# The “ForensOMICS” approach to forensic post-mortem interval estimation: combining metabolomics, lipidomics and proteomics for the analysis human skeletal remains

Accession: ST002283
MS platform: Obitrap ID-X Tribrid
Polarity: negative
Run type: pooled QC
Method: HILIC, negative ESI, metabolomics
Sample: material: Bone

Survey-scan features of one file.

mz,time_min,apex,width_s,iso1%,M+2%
816.582,5.18,1.1e5,10,64,15
1005.719,5.18,9.9e4,24,-,-
992.189,5.18,9.4e4,5,66,39
991.188,5.18,8.5e4,6,-,-
1007.733,5.18,8.4e4,18,-,-
731.564,5.18,6.9e4,7,66,-
889.661,5.18,6.6e4,6,39,-
1126.683,5.18,6.4e4,8,-,-
771.547,5.18,5.3e4,9,-,-
916.222,5.19,5.7e4,5,67,66
566.477,5.21,6.2e4,6,42,-
1039.690,5.22,1.5e5,7,58,47
878.581,5.22,4.6e4,6,-,-
1049.718,5.23,1.6e5,7,85,30
465.429,5.23,1.0e5,8,35,-
505.330,5.25,9.1e4,6,41,-
460.328,5.25,5.1e4,6,-,-
1023.704,5.27,1.9e5,6,63,21
1013.675,5.27,1.1e5,7,-,-
1077.661,5.27,9.6e4,6,-,-
1015.675,5.27,6.2e4,7,52,-
1081.668,5.28,1.7e5,9,66,-
459.325,5.28,1.3e5,7,-,-
923.493,5.28,7.6e4,6,45,-
873.604,5.28,6.4e4,15,84,-
855.505,5.30,1.2e5,6,56,14
1014.678,5.30,7.0e4,7,-,-
1078.663,5.30,6.4e4,7,52,-
1108.686,5.30,4.6e4,8,77,-
491.445,5.31,1.4e5,8,35,-
804.602,5.32,9.0e4,14,-,-
1091.696,5.32,8.8e4,7,66,-
873.666,5.33,1.1e5,6,52,18
553.481,5.33,7.4e4,6,37,-
598.458,5.33,4.4e4,6,-,-
659.463,5.34,7.1e4,11,47,-
611.397,5.34,5.3e4,6,52,-
803.598,5.35,2.0e5,13,-,-
1179.732,5.35,8.9e4,6,67,29
621.435,5.35,7.6e4,6,45,-
